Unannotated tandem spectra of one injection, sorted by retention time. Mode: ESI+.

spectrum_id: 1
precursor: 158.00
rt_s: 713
mz: [102.092, 106.992, 111.969, 125.003, 129.979, 139.963, 139.982, 158.004]
intensity: [2, 81, 21, 100, 5, 3, 2, 4]

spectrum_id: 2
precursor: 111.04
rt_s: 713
mz: [108.322]
intensity: [100]

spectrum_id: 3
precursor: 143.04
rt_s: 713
mz: [102.013, 113.964, 114.966, 116.966, 117.966, 118.963, 119.962, 120.024, 125.096, 131.974, 132.977, 140.983]
intensity: [14, 18, 32, 11, 11, 5, 4, 100, 8, 4, 7, 4]

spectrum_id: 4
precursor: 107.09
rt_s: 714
mz: [105.045, 105.070]
intensity: [4, 100]

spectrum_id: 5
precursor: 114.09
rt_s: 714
mz: [108.958, 114.091]
intensity: [5, 100]

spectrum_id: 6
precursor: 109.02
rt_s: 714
mz: [107.086]
intensity: [100]

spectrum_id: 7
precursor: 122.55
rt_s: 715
mz: [105.034, 115.970, 116.966, 117.966]
intensity: [3, 2, 100, 43]

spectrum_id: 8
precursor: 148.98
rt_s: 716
mz: [103.054, 105.034, 107.049, 107.086, 107.951, 111.044, 115.970, 121.028, 121.040, 121.101, 121.966, 125.961, 130.095, 130.966, 131.049, 138.986, 148.977]
intensity: [2, 65, 2, 2, 39, 2, 22, 44, 6, 8, 3, 27, 2, 76, 16, 9, 100]

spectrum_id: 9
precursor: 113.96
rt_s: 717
mz: [108.958, 113.964]
intensity: [4, 100]

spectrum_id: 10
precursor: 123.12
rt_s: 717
mz: [100.025, 105.034, 115.970, 116.967, 117.966, 123.117]
intensity: [4, 12, 4, 29, 100, 88]

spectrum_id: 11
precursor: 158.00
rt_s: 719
mz: [106.992, 111.969, 125.003, 129.979, 158.003]
intensity: [78, 18, 100, 4, 5]

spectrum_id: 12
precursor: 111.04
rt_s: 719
mz: [102.775]
intensity: [100]

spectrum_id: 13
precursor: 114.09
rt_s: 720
mz: [108.959, 114.092]
intensity: [6, 100]

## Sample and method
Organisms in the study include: Homo sapiens, Felis catus
MS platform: qExactive
Preparation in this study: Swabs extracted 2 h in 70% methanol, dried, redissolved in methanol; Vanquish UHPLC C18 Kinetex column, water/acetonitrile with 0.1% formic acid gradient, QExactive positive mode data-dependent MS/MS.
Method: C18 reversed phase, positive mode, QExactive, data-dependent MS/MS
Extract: 70% methanol swab extract
Data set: Fermentation Festival Samples GNPS
Keywords: Fermentation
MassIVE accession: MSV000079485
